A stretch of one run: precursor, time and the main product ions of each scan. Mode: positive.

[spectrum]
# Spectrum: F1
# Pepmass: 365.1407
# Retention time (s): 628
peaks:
90.9773 : 23
105.0339 : 3
158.9659 : 12
161.0199 : 1
163.0786 : 1
226.9531 : 4
243.1007 : 4
363.2210 : 3
365.1409 : 100

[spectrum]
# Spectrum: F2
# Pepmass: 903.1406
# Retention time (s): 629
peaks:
505.3382 : 1
563.3857 : 1
621.4255 : 1
679.4704 : 1
901.6299 : 2
903.1402 : 100

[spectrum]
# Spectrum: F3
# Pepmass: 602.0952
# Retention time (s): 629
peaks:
117.0919 : 44
186.1249 : 29
313.2015 : 40
331.2137 : 29
351.2299 : 63
371.2473 : 32
380.2514 : 72
380.7520 : 33
389.2558 : 99
409.2722 : 94
409.7728 : 40
438.2941 : 70
438.7966 : 47
447.2983 : 100
467.3158 : 66
467.8195 : 45
496.3384 : 46
505.3423 : 47
525.3598 : 29
563.3839 : 38
599.4072 : 28
599.7400 : 37

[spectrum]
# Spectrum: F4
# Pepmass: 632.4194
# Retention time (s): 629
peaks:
158.9659 : 12
226.9533 : 31
287.1437 : 3
294.9411 : 3
609.4210 : 94
609.7578 : 100
609.9667 : 3
610.0907 : 69
610.2667 : 4
610.4274 : 23
610.7629 : 11
628.7697 : 4
629.1027 : 10
629.4355 : 14
629.5186 : 3
630.5025 : 3

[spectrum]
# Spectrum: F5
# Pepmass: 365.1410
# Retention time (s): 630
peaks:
90.9772 : 16
105.0355 : 4
158.9679 : 10
161.0200 : 1
226.9521 : 3
243.1045 : 4
363.2178 : 2
365.1407 : 100

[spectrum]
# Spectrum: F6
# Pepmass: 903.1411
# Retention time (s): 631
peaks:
186.1277 : 1
505.3400 : 1
563.3808 : 1
621.4260 : 1
679.4724 : 1
901.6292 : 1
903.1404 : 100

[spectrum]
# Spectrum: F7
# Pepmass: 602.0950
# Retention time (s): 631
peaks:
117.0919 : 48
175.1358 : 31
186.1264 : 30
313.2034 : 33
331.2144 : 35
351.2303 : 31
371.2469 : 40
380.2524 : 83
389.2563 : 92
409.2747 : 100
409.7719 : 47
438.2941 : 80
438.7964 : 37
447.2982 : 97
467.3160 : 58
467.8200 : 32
496.3367 : 47
496.8370 : 26
505.3431 : 45
525.3588 : 29
599.4078 : 44
599.7427 : 26

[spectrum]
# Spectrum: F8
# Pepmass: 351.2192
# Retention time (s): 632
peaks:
90.9781 : 5
158.9654 : 5
333.2130 : 8
349.2025 : 34
351.2181 : 100

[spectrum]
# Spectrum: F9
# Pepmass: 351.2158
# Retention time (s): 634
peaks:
80.9505 : 6
333.2095 : 10
349.1981 : 28
351.2178 : 100

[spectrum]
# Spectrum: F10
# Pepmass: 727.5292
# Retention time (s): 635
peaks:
158.9663 : 5
216.9235 : 4
226.9527 : 12
390.8535 : 4
592.5294 : 7
685.4466 : 4
707.9778 : 5
708.2324 : 5
708.4724 : 8
708.7260 : 4
724.4905 : 6
725.4941 : 3
725.8318 : 5
725.9954 : 4
727.5187 : 100

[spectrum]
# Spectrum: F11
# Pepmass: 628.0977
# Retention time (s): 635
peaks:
90.9774 : 4
158.9666 : 12
216.9249 : 12
218.9220 : 8
226.9539 : 16
317.1757 : 16
318.1838 : 5
331.2118 : 5
389.2595 : 4
438.2982 : 4
447.2960 : 4
505.3502 : 5
563.3820 : 4
609.4222 : 100
609.7545 : 75
610.0901 : 38
610.4263 : 17
625.0523 : 5
626.4041 : 5
628.0978 : 51

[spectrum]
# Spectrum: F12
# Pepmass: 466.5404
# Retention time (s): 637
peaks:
90.9757 : 3
129.9900 : 6
158.9662 : 6
464.3714 : 6
464.4305 : 91
466.5393 : 100

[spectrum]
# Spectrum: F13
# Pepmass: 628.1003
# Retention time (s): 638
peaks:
90.9767 : 4
117.0908 : 4
158.9667 : 9
216.9261 : 9
226.9550 : 14
380.2540 : 5
389.2552 : 8
409.2686 : 6
438.2949 : 5
447.2959 : 6
496.3353 : 6
505.3395 : 7
563.3839 : 8
609.4214 : 43
609.7574 : 30
610.0850 : 12
610.4211 : 7
621.4227 : 8
622.4401 : 5
623.8790 : 4
625.0367 : 4
628.0964 : 100

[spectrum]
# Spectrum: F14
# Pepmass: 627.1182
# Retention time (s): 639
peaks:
117.0910 : 31
157.1043 : 23
158.9657 : 38
216.9250 : 43
226.9539 : 100
380.2499 : 29
389.2532 : 48
409.2689 : 23
438.2972 : 41
447.2982 : 66
467.3142 : 32
496.3360 : 23
505.3466 : 52
563.3814 : 26
609.4185 : 44
609.7523 : 25
621.4258 : 38
622.4310 : 26
624.0424 : 54

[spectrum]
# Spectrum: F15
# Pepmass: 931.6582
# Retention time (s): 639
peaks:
117.0926 : 1
157.1064 : 1
186.1259 : 1
226.9525 : 2
265.9731 : 1
389.2527 : 1
447.3131 : 1
563.3789 : 1
621.4374 : 1
679.4722 : 1
680.4716 : 1
737.5043 : 1
795.5480 : 1
796.5823 : 1
902.6392 : 4
903.1303 : 4
903.6359 : 1
929.6776 : 1
931.6608 : 100

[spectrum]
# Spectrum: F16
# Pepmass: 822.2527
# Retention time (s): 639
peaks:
216.9241 : 4
218.9222 : 2
226.9547 : 7
243.9451 : 2
352.8971 : 2
380.7610 : 2
389.2582 : 2
438.2931 : 2
467.3087 : 2
525.3652 : 2
583.3972 : 2
629.1087 : 2
764.5296 : 3
778.0295 : 2
800.1972 : 2
802.9033 : 4
803.2374 : 5
803.5693 : 3
818.8220 : 2
818.8766 : 3
820.5761 : 2
822.2477 : 100

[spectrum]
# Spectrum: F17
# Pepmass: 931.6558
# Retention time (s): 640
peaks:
175.1327 : 1
216.9243 : 1
226.9559 : 1
233.1753 : 1
447.2983 : 1
505.3353 : 1
563.3862 : 1
621.4244 : 1
679.4813 : 1
737.5173 : 1
795.5544 : 1
853.5922 : 1
902.6382 : 1
903.1418 : 1
903.6330 : 1
929.1803 : 1
931.6588 : 100

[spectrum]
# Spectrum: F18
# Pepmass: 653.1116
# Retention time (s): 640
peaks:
158.9646 : 1
226.9552 : 2
337.1083 : 62
338.1127 : 12
339.1107 : 1
628.0948 : 5
628.4327 : 3
628.7704 : 100
628.9872 : 2
629.1038 : 100
629.1930 : 1
629.4397 : 50
629.6756 : 1
629.7732 : 16
630.1086 : 5
630.4423 : 1
651.4522 : 4
653.1116 : 8

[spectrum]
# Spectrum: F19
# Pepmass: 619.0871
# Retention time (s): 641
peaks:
117.0922 : 26
351.2244 : 21
371.2463 : 21
380.2515 : 39
380.7518 : 21
389.2564 : 55
393.9791 : 23
409.2703 : 55
409.7739 : 25
438.2940 : 58
447.2982 : 50
455.9930 : 29
467.3135 : 55
475.9979 : 24
477.9984 : 36
496.3389 : 43
496.8399 : 21
505.3415 : 30
525.3566 : 27
540.0158 : 100
558.0231 : 44
619.0865 : 99

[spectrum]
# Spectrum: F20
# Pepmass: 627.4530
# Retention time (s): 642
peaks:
117.0924 : 43
216.9245 : 48
226.9533 : 66
313.2023 : 38
331.2143 : 47
380.2519 : 65
380.7535 : 39
389.2545 : 82
409.2726 : 60
409.7724 : 37
438.2943 : 75
438.7956 : 44
447.2964 : 97
467.3123 : 65
467.8157 : 39
496.3357 : 37
505.3412 : 91
563.3837 : 83
621.4246 : 100
622.4305 : 38

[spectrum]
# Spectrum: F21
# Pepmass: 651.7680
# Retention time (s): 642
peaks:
226.9530 : 2
337.1092 : 45
338.1132 : 9
339.1165 : 1
628.0856 : 2
628.4384 : 3
628.5649 : 1
628.7698 : 93
629.1036 : 100
629.4380 : 61
629.7720 : 30
630.1044 : 12
630.4418 : 3
648.4527 : 1
649.4468 : 1

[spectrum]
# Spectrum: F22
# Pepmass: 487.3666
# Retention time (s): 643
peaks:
90.9772 : 11
129.9880 : 2
158.9666 : 11
216.9253 : 6
217.0832 : 3
226.9540 : 12
485.3535 : 6
487.3666 : 100

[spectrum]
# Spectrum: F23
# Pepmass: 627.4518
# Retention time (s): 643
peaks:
117.0920 : 45
216.9257 : 32
226.9543 : 49
331.2136 : 28
351.2285 : 37
371.2439 : 34
380.2504 : 44
389.2547 : 100
409.2724 : 72
409.7747 : 27
438.2928 : 75
438.7923 : 26
447.2977 : 98
467.3118 : 57
467.8172 : 33
496.3342 : 65
505.3387 : 77
506.3445 : 29
554.3787 : 27
563.3858 : 68
621.4291 : 86
622.4313 : 29

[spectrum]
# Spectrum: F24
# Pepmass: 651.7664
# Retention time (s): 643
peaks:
226.9545 : 2
337.1087 : 56
338.1115 : 12
339.1132 : 1
628.0955 : 2
628.4354 : 2
628.7693 : 94
628.9416 : 1
629.1031 : 100
629.2394 : 1
629.2791 : 1
629.4378 : 65
629.7725 : 28
630.1057 : 9
630.4424 : 3
648.4579 : 2
648.7849 : 2
649.4544 : 1

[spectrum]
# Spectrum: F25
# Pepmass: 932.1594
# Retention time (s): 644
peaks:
226.9550 : 1
447.2954 : 1
621.4238 : 1
737.5093 : 1
795.5573 : 1
930.6578 : 1
932.1603 : 100

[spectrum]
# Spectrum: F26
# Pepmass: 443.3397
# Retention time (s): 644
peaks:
129.9902 : 3
179.0702 : 4
259.0379 : 5
315.1017 : 4
333.1083 : 4
337.1125 : 2
389.1729 : 7
440.5166 : 2
441.3264 : 3
443.3387 : 100

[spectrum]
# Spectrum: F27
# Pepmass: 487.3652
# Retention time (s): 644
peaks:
90.9761 : 13
129.9885 : 3
158.9663 : 11
216.9237 : 6
217.0816 : 3
226.9539 : 8
485.3491 : 5
487.3664 : 100

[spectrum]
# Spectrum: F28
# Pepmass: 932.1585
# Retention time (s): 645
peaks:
186.1265 : 1
447.2987 : 1
563.3799 : 1
621.4310 : 1
679.4662 : 1
737.5141 : 1
929.6725 : 1
930.6426 : 1
932.1589 : 100

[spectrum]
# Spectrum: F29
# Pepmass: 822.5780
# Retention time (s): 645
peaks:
117.0908 : 1
158.9636 : 2
216.9246 : 1
226.9530 : 3
243.9443 : 1
409.2781 : 1
438.2942 : 1
447.2898 : 1
496.3324 : 1
525.8713 : 1
562.3695 : 1
563.3794 : 1
629.1011 : 1
764.5288 : 2
803.2863 : 1
819.2170 : 1
819.5525 : 1
820.5654 : 2
820.7634 : 1
821.0711 : 1
822.5812 : 100

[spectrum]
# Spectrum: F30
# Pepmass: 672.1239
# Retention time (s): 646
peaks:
129.9880 : 7
158.9652 : 9
197.9760 : 7
200.9547 : 4
226.9521 : 18
265.9644 : 13
602.5300 : 6
604.5141 : 4
628.7668 : 97
629.1031 : 100
629.4337 : 41
629.7788 : 24
630.1018 : 8
648.1104 : 12
648.4531 : 5
651.7050 : 4
651.9536 : 6
653.9399 : 4
669.6121 : 4
669.9498 : 5
670.4725 : 7
672.1235 : 62

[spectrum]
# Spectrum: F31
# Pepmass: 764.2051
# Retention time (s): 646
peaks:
90.9760 : 2
158.9617 : 3
216.9230 : 6
218.9226 : 5
226.9539 : 17
244.1709 : 2
352.8990 : 2
354.8983 : 2
420.8944 : 4
438.2898 : 2
447.3031 : 2
628.7646 : 4
629.0968 : 5
629.4472 : 4
629.7784 : 2
744.7480 : 3
744.8388 : 2
744.9964 : 2
759.5832 : 2
761.5266 : 3
761.7113 : 3
764.2017 : 100

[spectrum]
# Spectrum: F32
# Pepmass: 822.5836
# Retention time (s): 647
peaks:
117.0921 : 1
216.9233 : 1
226.9522 : 3
243.9487 : 1
265.9639 : 1
438.2884 : 1
467.3231 : 1
467.8206 : 1
496.8390 : 1
525.3589 : 1
525.8688 : 1
583.4029 : 1
612.4202 : 1
670.9790 : 1
738.5055 : 1
764.5324 : 1
803.2234 : 1
803.5394 : 2
819.5590 : 1
819.8913 : 1
820.5545 : 2
822.5803 : 100

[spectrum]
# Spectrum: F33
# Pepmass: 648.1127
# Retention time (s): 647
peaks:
158.9655 : 2
226.9543 : 2
337.1085 : 72
338.1131 : 10
628.4382 : 1
628.6652 : 2
628.7681 : 100
629.0092 : 2
629.1026 : 99
629.4371 : 51
629.7715 : 19
630.1089 : 5
630.4329 : 2
648.1150 : 27

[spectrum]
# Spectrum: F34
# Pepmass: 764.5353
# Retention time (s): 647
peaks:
158.9661 : 6
216.9265 : 4
218.9221 : 2
226.9528 : 12
352.8978 : 3
362.9307 : 2
409.2742 : 3
467.3117 : 2
628.7612 : 2
629.1080 : 3
738.5008 : 2
744.4929 : 2
744.7727 : 2
744.8542 : 3
749.5052 : 2
761.1919 : 2
761.5187 : 3
761.7864 : 2
762.1716 : 2
762.5162 : 2
762.9993 : 2
764.5363 : 100

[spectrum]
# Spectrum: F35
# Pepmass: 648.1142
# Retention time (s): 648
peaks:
158.9644 : 2
226.9536 : 3
337.1077 : 81
338.1108 : 11
438.2940 : 1
628.5723 : 1
628.7682 : 100
628.9342 : 1
628.9665 : 1
629.1019 : 81
629.2209 : 1
629.3237 : 1
629.4360 : 45
629.5281 : 1
629.7701 : 19
630.1079 : 6
630.4336 : 2
648.1147 : 62

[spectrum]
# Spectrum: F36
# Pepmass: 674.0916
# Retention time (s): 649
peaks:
129.9891 : 6
158.9646 : 5
197.9780 : 4
226.9558 : 15
265.9665 : 9
331.2153 : 4
337.1073 : 31
365.1376 : 68
628.7699 : 45
629.1005 : 46
629.3522 : 4
629.4356 : 42
629.7703 : 11
648.1167 : 25
648.4463 : 24
648.7801 : 14
649.1252 : 14
670.9601 : 4
671.4503 : 6
672.1213 : 100
672.4026 : 7
672.4598 : 86

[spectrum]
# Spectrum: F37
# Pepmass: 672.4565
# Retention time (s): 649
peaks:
129.9888 : 6
158.9663 : 9
197.9800 : 5
226.9508 : 19
265.9646 : 22
345.1987 : 6
628.7706 : 73
629.0999 : 68
629.4366 : 48
629.7719 : 11
630.1055 : 8
647.4393 : 6
647.7795 : 10
648.0023 : 4
648.1121 : 39
648.4485 : 41
648.7877 : 16
649.1191 : 13
669.9534 : 5
670.2072 : 7
670.4755 : 4
672.4557 : 100

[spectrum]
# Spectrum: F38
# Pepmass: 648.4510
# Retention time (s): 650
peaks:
117.0904 : 1
226.9558 : 1
337.0340 : 1
337.1083 : 51
338.1113 : 7
351.2302 : 1
389.2531 : 1
447.2997 : 1
496.3359 : 1
563.3837 : 1
628.7679 : 35
629.1017 : 33
629.4352 : 14
629.7702 : 6
630.1077 : 1
648.4494 : 100

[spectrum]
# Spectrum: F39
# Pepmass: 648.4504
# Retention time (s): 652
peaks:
226.9518 : 1
337.1082 : 20
338.1125 : 3
380.2477 : 1
389.2559 : 1
409.2740 : 1
438.2888 : 1
447.3014 : 1
496.8390 : 1
505.3456 : 1
621.4205 : 1
628.7687 : 14
629.1016 : 12
629.4363 : 7
629.7714 : 2
630.1053 : 1
648.4500 : 100

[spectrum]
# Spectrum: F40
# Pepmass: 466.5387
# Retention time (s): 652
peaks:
90.9790 : 4
129.9863 : 9
158.9647 : 6
197.9782 : 4
242.2829 : 3
265.9647 : 3
464.4315 : 60
466.5405 : 100

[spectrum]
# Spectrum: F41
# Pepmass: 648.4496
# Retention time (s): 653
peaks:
337.1081 : 10
338.1090 : 1
389.2538 : 1
438.2936 : 1
447.2974 : 1
563.3818 : 1
621.4249 : 1
628.7682 : 6
629.1031 : 6
629.4379 : 3
629.7719 : 1
648.4505 : 100

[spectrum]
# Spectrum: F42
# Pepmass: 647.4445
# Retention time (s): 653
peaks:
226.9540 : 5
337.1079 : 96
338.1117 : 13
380.2498 : 5
389.2542 : 7
409.2714 : 4
438.2969 : 7
447.2975 : 4
467.3112 : 6
496.3376 : 4
505.3382 : 6
525.3638 : 3
563.3809 : 7
621.4241 : 4
628.7682 : 54
629.1025 : 49
629.4352 : 26
629.7726 : 3
647.4429 : 100

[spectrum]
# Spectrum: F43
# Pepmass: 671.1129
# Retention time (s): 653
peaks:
90.9754 : 2
129.9876 : 2
158.9653 : 2
226.9539 : 4
265.9666 : 3
403.2251 : 1
606.5497 : 2
628.7659 : 6
629.1055 : 3
629.4368 : 2
647.4437 : 8
647.7748 : 7
648.1150 : 76
648.3191 : 2
648.4503 : 100
648.6755 : 1
648.7856 : 59
649.1194 : 29
649.4540 : 10
649.7859 : 3
651.4538 : 2
651.9642 : 1

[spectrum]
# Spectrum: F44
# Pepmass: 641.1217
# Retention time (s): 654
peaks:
117.0920 : 11
175.1337 : 8
226.9513 : 9
351.2299 : 9
371.2438 : 7
380.2478 : 15
380.7513 : 10
389.2547 : 13
409.2712 : 19
438.2914 : 27
438.7888 : 8
447.2965 : 24
467.3142 : 19
467.8172 : 8
496.3368 : 20
505.3425 : 11
525.3572 : 10
638.0988 : 93
638.4341 : 100
638.7693 : 75
639.1083 : 32
639.4346 : 13

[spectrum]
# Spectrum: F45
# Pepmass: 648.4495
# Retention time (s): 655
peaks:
337.1076 : 5
338.1112 : 1
447.2972 : 1
628.7688 : 2
629.1062 : 1
629.4360 : 1
648.4499 : 100

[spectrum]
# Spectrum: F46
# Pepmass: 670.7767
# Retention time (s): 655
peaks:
158.9648 : 2
226.9541 : 3
265.9660 : 3
628.7709 : 2
629.1086 : 2
647.4418 : 3
647.7783 : 5
647.9512 : 1
648.0049 : 2
648.1159 : 88
648.2360 : 1
648.4504 : 100
648.5476 : 1
648.5819 : 1
648.6965 : 2
648.7850 : 69
648.9163 : 1
649.1173 : 34
649.4515 : 8
649.7858 : 2
651.4542 : 1
667.4618 : 1

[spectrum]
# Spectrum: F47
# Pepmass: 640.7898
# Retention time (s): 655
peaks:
117.0927 : 12
175.1333 : 11
313.2018 : 12
351.2274 : 11
380.2521 : 20
380.7520 : 9
389.2563 : 21
409.2717 : 15
409.7772 : 13
438.2943 : 28
438.7949 : 16
447.2960 : 19
467.3135 : 23
467.8158 : 15
496.3336 : 21
496.8371 : 10
505.3398 : 9
525.3576 : 11
638.0997 : 71
638.4355 : 100
638.7690 : 62
639.1023 : 32

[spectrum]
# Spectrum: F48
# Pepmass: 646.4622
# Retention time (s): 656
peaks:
337.1081 : 100
380.2489 : 19
389.2529 : 22
409.2735 : 21
438.2911 : 22
438.7951 : 14
447.2982 : 31
467.3132 : 21
496.3349 : 14
505.3398 : 22
525.3597 : 11
563.3823 : 23
621.4232 : 27
628.7692 : 15
629.1074 : 15

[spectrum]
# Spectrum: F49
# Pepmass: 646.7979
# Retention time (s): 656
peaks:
117.0927 : 13
331.2114 : 12
337.1078 : 100
380.2478 : 19
389.2535 : 28
409.2719 : 24
409.7722 : 12
438.2906 : 24
438.7923 : 11
447.2959 : 25
467.3151 : 21
496.3417 : 18
496.8351 : 11
505.3391 : 24
525.3571 : 13
563.3796 : 23
621.4255 : 25
628.7663 : 25
629.1021 : 16

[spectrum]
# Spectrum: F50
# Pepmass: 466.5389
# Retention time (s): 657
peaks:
129.9855 : 13
135.0030 : 5
158.9658 : 3
242.2874 : 3
265.9658 : 5
464.4305 : 66
466.5401 : 100

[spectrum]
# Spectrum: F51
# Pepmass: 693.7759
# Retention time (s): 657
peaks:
129.9899 : 4
158.9651 : 10
216.9235 : 12
218.9215 : 7
226.9537 : 27
362.9290 : 4
647.7697 : 4
648.1154 : 96
648.4498 : 100
648.7844 : 56
649.1190 : 34
649.4513 : 10
649.7744 : 4
672.4575 : 5
672.7937 : 4
678.7085 : 4
690.8014 : 5
691.1277 : 4
691.4706 : 27
691.5655 : 4
691.8032 : 37
692.1370 : 20

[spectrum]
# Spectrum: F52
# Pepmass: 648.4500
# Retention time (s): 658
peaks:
337.1078 : 2
648.4500 : 100

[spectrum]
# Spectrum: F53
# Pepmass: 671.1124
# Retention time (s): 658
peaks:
226.9540 : 2
647.4434 : 1
647.7819 : 1
648.1155 : 91
648.2634 : 1
648.4500 : 100
648.6353 : 1
648.7848 : 65
649.1194 : 31
649.4532 : 10
649.7919 : 4
667.4595 : 1

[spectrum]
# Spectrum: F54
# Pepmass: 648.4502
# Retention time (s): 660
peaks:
337.1081 : 1
447.2970 : 1
648.4501 : 100

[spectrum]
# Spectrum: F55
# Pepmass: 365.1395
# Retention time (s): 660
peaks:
90.9770 : 44
158.9654 : 35
161.0216 : 2
163.0804 : 2
226.9528 : 16
243.1035 : 6
244.1072 : 2
363.2107 : 3
365.1394 : 100

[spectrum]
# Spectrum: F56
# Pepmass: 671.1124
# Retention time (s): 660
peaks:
226.9538 : 1
648.1162 : 93
648.2888 : 1
648.4503 : 100
648.7855 : 68
649.1193 : 34
649.4517 : 12
649.7870 : 2
667.4583 : 1
667.7932 : 2
668.1343 : 2

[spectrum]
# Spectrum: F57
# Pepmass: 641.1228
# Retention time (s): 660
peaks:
117.0920 : 36
175.1340 : 29
313.2034 : 31
351.2299 : 40
371.2445 : 31
380.2507 : 52
380.7513 : 29
389.2538 : 75
409.2725 : 94
409.7716 : 36
438.2928 : 100
438.7933 : 49
447.2971 : 74
467.3141 : 79
467.8155 : 44
496.3365 : 50
496.8388 : 30
505.3392 : 37
525.3594 : 32
638.0980 : 48
638.4323 : 50
638.7662 : 29

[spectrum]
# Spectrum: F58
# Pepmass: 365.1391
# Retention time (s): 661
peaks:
90.9769 : 47
105.0328 : 3
158.9652 : 28
161.0230 : 4
163.0790 : 3
226.9537 : 11
243.1013 : 6
365.1399 : 100

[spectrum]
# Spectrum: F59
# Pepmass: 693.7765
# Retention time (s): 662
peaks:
158.9649 : 3
216.9221 : 7
217.0858 : 2
218.9198 : 4
226.9534 : 20
265.9635 : 3
648.1146 : 100
648.3339 : 3
648.4503 : 93
648.7858 : 61
649.1180 : 27
649.4464 : 10
649.7870 : 3
667.7966 : 5
668.1423 : 5
690.2126 : 3
690.7896 : 2
691.1351 : 3
691.4692 : 47
691.7175 : 3
691.8062 : 54
692.1410 : 39

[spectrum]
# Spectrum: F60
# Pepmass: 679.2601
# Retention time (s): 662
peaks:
135.0036 : 2
158.9663 : 3
216.9260 : 1
226.9540 : 7
270.9788 : 1
337.1084 : 50
338.1098 : 8
365.1396 : 100
366.1430 : 23
367.1451 : 3
648.1154 : 15
648.4485 : 19
648.7885 : 15
649.1213 : 6
649.4523 : 3
649.7957 : 1
653.1049 : 1
653.4483 : 2
657.4404 : 1
676.8390 : 2
677.4614 : 3

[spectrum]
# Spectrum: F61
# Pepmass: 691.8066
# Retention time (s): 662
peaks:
90.9783 : 3
158.9641 : 5
216.9235 : 7
218.9249 : 4
226.9538 : 28
294.9456 : 3
352.9005 : 3
647.7759 : 3
648.1170 : 100
648.4499 : 100
648.7853 : 58
649.1209 : 27
649.4518 : 10
649.7839 : 3
667.4597 : 10
667.7943 : 12
668.1293 : 4
689.4607 : 4
689.7139 : 3
689.9628 : 5
690.2081 : 4
691.8060 : 49

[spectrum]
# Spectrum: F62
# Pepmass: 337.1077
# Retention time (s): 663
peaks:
135.0049 : 2
267.1622 : 2
335.1866 : 12
337.1079 : 100

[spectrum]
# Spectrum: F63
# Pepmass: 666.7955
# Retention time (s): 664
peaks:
226.9517 : 5
265.9615 : 1
647.9183 : 1
648.1146 : 100
648.3093 : 1
648.4495 : 90
648.5620 : 1
648.7841 : 43
649.1175 : 16
649.4556 : 4
663.4709 : 8
663.7097 : 1
664.4771 : 4
666.7910 : 10

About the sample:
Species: Homo sapiens
MS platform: impact
Study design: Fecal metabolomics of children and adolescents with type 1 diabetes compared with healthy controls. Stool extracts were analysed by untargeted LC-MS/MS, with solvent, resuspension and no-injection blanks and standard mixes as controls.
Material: feces
Clinical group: type 1 diabetes
Method: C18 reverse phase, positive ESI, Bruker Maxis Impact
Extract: methanol-water (1:1)
Title: SEED Grants - - Fecal
Keywords: GNPS, SEED Grants, Metabolomics, Fecal
